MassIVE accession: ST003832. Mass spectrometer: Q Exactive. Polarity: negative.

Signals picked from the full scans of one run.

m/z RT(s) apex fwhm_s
365.037 359 5.0e6 22
364.053 359 3.7e6 22
384.051 359 1.9e6 27
177.041 359 1.5e6 112
382.064 359 7.1e5 22
112.988 361 9.6e6 22
144.007 361 6.7e5 156
218.031 361 6.6e5 25
191.020 362 7.2e7 35
147.030 362 1.5e7 22
383.048 362 1.3e7 30
401.058 362 4.5e6 29
209.031 362 4.2e6 54
409.044 362 4.1e6 30
89.025 362 3.4e6 4
87.009 362 3.0e6 25
135.030 362 3.0e6 64
165.041 362 2.7e6 30
226.997 362 1.2e6 27
408.048 362 9.3e5 41
419.069 362 8.1e5 24
321.047 362 7.4e5 28
408.060 362 6.6e5 67
217.036 368 8.4e5 46
75.009 368 8.0e5 4
75.009 380 7.7e5 12
112.988 385 2.5e6 6
75.009 386 7.6e5 7
147.030 388 5.9e6 12
363.038 388 4.2e6 58
381.049 388 1.1e6 48
362.042 388 1.0e6 55
117.019 389 2.1e6 39
83.014 389 8.1e5 27
112.988 394 2.1e6 8
87.009 395 1.3e6 6
75.009 398 7.4e5 24
87.009 400 1.2e6 8
99.009 409 3.1e6 8
335.043 410 1.7e6 39
99.009 419 3.0e6 28
135.030 419 2.7e6 67
254.016 419 9.5e5 33
116.072 421 9.7e5 12
163.025 425 1.3e7 76
355.053 427 4.4e6 26
114.056 428 3.7e6 13
120.070 428 8.4e5 15
172.025 430 8.8e5 4
128.036 431 2.6e6 10
437.075 432 1.3e6 12
377.054 433 6.0e6 12
455.086 433 5.0e6 12
146.046 433 1.7e6 7
376.058 433 1.5e6 12
217.036 433 1.4e6 9
454.102 433 1.3e6 9
349.053 433 1.1e6 9
454.089 433 1.0e6 12
350.050 433 1.0e6 9
247.046 434 8.6e5 7
469.101 434 7.1e5 7
187.025 434 8.5e6 9
172.026 434 7.3e6 7
157.026 434 4.4e6 9
158.023 434 4.3e6 9
114.033 434 2.0e6 7
113.036 434 2.0e6 9
394.081 434 1.9e6 12
203.020 434 1.3e6 9
154.999 434 1.1e6 9
142.015 434 8.7e5 10
119.035 434 8.5e5 9
274.057 434 8.3e5 7
256.047 435 1.9e6 9
395.065 435 1.3e6 18
341.037 435 1.1e6 9
323.026 435 6.7e5 12
175.025 436 3.4e6 9
130.999 436 2.9e6 10
75.009 436 1.9e6 9
259.046 436 7.2e5 8
229.047 436 6.8e5 7
115.004 439 4.9e6 7
152.996 439 7.8e5 12
423.060 440 7.7e6 37
391.033 440 4.9e6 15
409.044 440 2.3e6 25
422.063 440 2.0e6 24
87.009 440 1.4e6 30
390.037 440 1.2e6 15
174.041 440 8.9e5 15
383.048 441 4.4e6 18
112.988 442 1.2e6 19
405.049 446 1.2e6 46
190.094 446 1.8e6 13
87.009 446 1.5e6 6
180.067 446 1.4e6 12
461.075 446 1.2e6 19
233.042 446 6.7e5 15
105.019 451 6.7e6 6
159.030 451 5.7e6 13
87.009 451 1.6e6 4
94.981 451 9.6e5 4
261.062 452 7.2e6 21
171.030 452 1.1e6 22
479.085 452 7.9e5 21
217.036 454 8.5e5 15
147.030 455 6.6e6 30
219.032 455 2.7e6 12
375.075 455 7.5e5 12
218.036 455 6.7e5 12
305.033 457 2.3e6 18
323.043 457 1.2e6 18
320.044 457 1.1e6 14
135.030 458 2.8e6 10
112.988 460 9.5e5 18
206.031 461 4.8e6 25
88.004 461 8.0e5 10
406.044 462 1.2e6 27
440.086 468 1.7e6 36
323.063 468 7.5e5 25
163.025 468 2.6e6 10
83.014 470 6.7e5 34
469.101 473 1.9e6 15
330.047 473 7.4e5 24
88.004 474 9.0e5 7
427.055 474 8.7e5 37
135.030 476 6.8e6 7
87.009 476 2.2e6 12
94.981 477 2.0e6 27
147.030 479 9.9e6 16
401.058 479 2.3e6 51
130.015 479 1.9e6 36
337.042 479 1.5e6 16
88.004 479 1.0e6 6
228.999 479 7.4e5 21
419.069 479 7.2e5 42
373.023 480 1.1e6 10
99.009 482 2.4e6 28
173.002 482 9.1e5 15
133.015 483 7.0e5 31
381.049 485 2.4e6 10
124.988 485 1.5e6 12
362.042 485 7.2e5 10
345.028 486 2.7e6 10
344.032 486 6.7e5 10
173.009 486 1.4e8 19
142.999 486 1.0e7 22
363.038 486 3.0e6 11
166.055 486 8.0e5 21
335.043 488 8.6e6 9
317.033 488 3.8e6 9
334.047 488 2.4e6 9
201.052 488 9.5e5 13
71.014 488 9.0e5 13
316.037 488 8.2e5 10
353.054 489 2.8e6 12
352.058 489 7.0e5 12
173.018 489 8.1e5 6
249.043 489 7.3e5 10
307.048 492 2.1e7 13
306.052 492 5.2e6 13
195.051 492 1.1e6 15
128.983 492 8.1e5 27
135.030 494 6.0e8 4
116.983 494 7.8e5 25
211.002 494 7.6e5 12
309.064 495 1.8e6 11
163.025 495 6.6e7 16
103.004 495 1.3e7 15
117.019 495 4.1e6 6
154.999 495 2.2e6 29
341.019 495 1.2e6 9
75.009 497 9.9e6 7
135.071 497 6.3e6 10
134.987 497 3.9e6 6
279.053 498 3.3e8 13
278.057 498 8.5e7 13
313.024 498 1.8e7 10
165.041 498 8.9e6 13
431.051 498 7.5e6 3
295.013 498 6.8e6 6
245.043 498 6.5e6 9
327.058 498 4.3e6 15
259.057 498 1.5e6 9
101.005 498 1.2e6 6
459.045 498 1.2e6 6
391.001 498 1.0e6 11
293.049 499 1.5e6 11
135.030 500 1.3e9 10
271.067 500 1.3e7 7
89.025 500 4.4e6 15
87.009 500 3.0e6 13
299.062 500 2.0e6 10
71.014 500 1.5e6 7
279.074 501 6.7e5 15
278.928 502 8.1e5 5
129.020 503 8.1e6 6
146.018 503 2.7e6 4
135.019 503 9.4e5 13
279.173 503 6.7e5 4
315.057 507 7.0e5 10
281.051 507 2.1e7 9
309.047 507 3.2e6 13
199.805 507 9.0e5 18
145.008 508 3.6e6 6
99.009 508 2.9e6 9
197.808 508 2.2e6 16
226.013 508 1.5e6 19
158.994 508 8.2e5 13
208.986 510 2.2e6 25
145.014 511 7.9e8 13
291.036 511 2.5e7 9
115.004 511 1.7e7 15
180.991 511 9.8e6 13
337.042 511 5.1e6 15
289.038 511 4.7e6 12
214.997 511 2.0e6 15
195.811 511 1.6e6 16
144.007 511 1.6e6 15
288.041 511 1.4e6 12
173.009 513 1.8e7 25
129.019 513 9.6e6 6
71.014 513 3.4e6 15
98.967 513 2.5e6 22
323.043 513 2.0e6 18
334.047 513 1.2e6 27
245.078 513 1.1e6 10
87.009 514 5.3e6 27
144.968 514 3.1e6 9
128.036 516 1.1e6 22
96.970 517 6.3e6 21
335.043 517 4.8e6 26
174.041 517 3.7e6 31
161.009 519 2.7e6 38
145.063 519 1.1e6 7
391.033 519 1.1e6 17
134.988 519 7.0e5 12
136.033 522 6.0e6 15
201.052 523 1.5e6 15
313.024 523 1.5e6 11
103.004 523 1.3e6 12
281.058 523 1.1e6 9
135.025 523 7.6e5 12
94.981 525 1.8e6 29
352.070 525 6.8e5 28
130.051 526 1.3e6 13
171.007 526 7.3e5 13
327.058 528 1.3e6 17
309.064 531 9.8e6 12
195.051 531 3.0e6 13
308.068 531 2.4e6 12
142.999 531 1.9e6 22
339.075 532 2.4e6 10
165.041 532 1.5e7 15
383.065 535 1.3e6 12
664.121 535 6.8e5 13
99.009 538 2.2e6 25
401.058 538 1.5e6 16
365.054 538 1.3e6 14
419.068 538 7.9e5 16
226.997 539 6.7e6 45
353.054 539 3.1e6 38
228.994 539 2.1e6 43
383.048 539 1.4e6 19
265.057 539 7.9e5 16
94.981 539 2.2e6 15
409.044 539 7.6e5 13
408.060 542 9.9e5 20
146.059 545 1.5e7 10
129.019 545 9.5e6 62
319.049 545 4.1e6 6
318.052 545 1.1e6 4
333.047 546 2.0e6 14
349.059 546 1.5e6 10
346.057 546 9.5e5 12
392.052 546 7.6e5 9
375.038 547 5.0e6 8
393.049 547 3.2e6 8
128.048 547 1.0e6 12
87.009 548 8.7e6 7
71.014 548 1.3e6 25
189.004 548 1.1e6 13
365.037 549 8.1e5 12
391.033 551 2.7e6 19
351.073 551 2.3e6 4
351.042 551 2.3e6 4
359.059 551 1.4e6 4
112.988 551 9.3e5 32
392.065 551 7.2e5 18
838.140 554 6.9e5 6
175.025 556 2.9e9 10
174.017 556 6.3e6 32
116.007 556 2.8e6 26
71.014 557 2.7e6 10
86.001 557 2.5e6 23
176.028 558 2.2e8 26
115.004 558 6.1e7 25
87.009 558 1.6e7 22
178.033 558 3.0e6 25
253.002 558 2.2e6 13
234.992 558 7.5e5 18
175.029 560 1.0e8 6
174.964 560 1.4e7 22
113.024 560 4.3e6 28
99.009 560 2.4e6 39
359.059 560 1.2e6 4
136.033 560 9.6e5 9
73.029 560 6.7e5 20
175.086 561 1.4e7 13
131.035 561 1.4e6 25
359.027 561 6.7e5 4
351.058 563 1.3e8 24
373.039 563 5.6e6 29
71.014 563 2.9e6 7
421.096 563 7.6e5 10
177.029 564 3.6e7 26
359.043 564 3.5e7 32
186.005 564 2.3e7 16
362.037 564 9.4e6 16
114.020 564 4.7e6 15
375.003 564 2.1e6 19
393.014 564 1.8e6 7
361.048 564 1.4e6 6
389.014 564 7.2e5 26
127.004 567 6.8e6 26
175.019 569 4.9e7 6
175.017 569 2.4e7 9
351.042 569 2.9e6 4
83.014 569 1.0e6 29
358.047 570 7.7e6 35
360.047 570 4.9e6 32
349.060 570 2.7e6 12
154.999 570 7.2e5 22
437.021 570 6.9e5 22
175.031 573 1.7e7 6
175.033 573 1.6e7 7
175.035 573 5.3e6 7
395.065 573 2.0e6 45
351.074 573 1.3e6 4
394.068 573 7.0e5 4
175.017 576 9.0e6 6
174.966 576 4.4e6 10
374.043 576 1.6e6 34
306.077 577 3.7e6 12
128.035 577 4.9e6 6
112.988 577 8.8e5 4
214.049 577 8.4e5 10
323.063 577 6.6e5 26
385.063 579 1.2e7 57
367.053 580 2.1e7 28
147.030 580 1.1e7 16
147.049 580 3.4e6 6
534.123 580 2.9e6 12
146.046 583 6.7e7 13
128.035 583 7.8e6 7
319.049 583 9.3e5 18
893.228 583 8.0e5 12
96.970 585 2.7e6 21
111.009 585 2.3e6 57
102.056 585 9.6e5 13
152.060 585 9.6e5 15
112.988 585 7.5e5 7
375.038 586 4.5e6 39
182.059 586 2.2e6 18
99.009 586 1.9e6 7
305.052 586 6.7e5 25
368.056 587 2.9e6 28
244.060 588 1.6e6 16
94.981 589 2.6e6 22
174.041 592 4.9e6 10
111.009 594 2.0e6 10
101.025 594 1.7e6 87
75.009 594 7.6e5 28
361.023 595 6.8e5 35
393.049 595 3.7e6 43
132.030 595 1.4e6 12
392.053 595 1.0e6 41
137.041 595 9.1e5 12
347.040 601 7.1e6 12
171.007 601 2.4e7 13
343.021 601 5.1e6 8
391.033 601 3.0e6 34
363.034 601 2.7e6 11
99.009 601 1.8e6 9
75.009 601 1.8e6 7
145.015 601 1.7e6 9
381.045 601 1.6e6 13
425.039 601 1.3e6 42
277.057 601 1.1e6 24
407.028 601 1.1e6 45
390.037 601 7.6e5 34
164.057 604 1.0e6 19
428.017 607 9.5e5 15
377.054 608 7.0e5 21
147.030 610 1.7e7 28
426.023 610 3.4e6 15
117.019 613 3.9e6 7
87.009 614 4.0e6 18
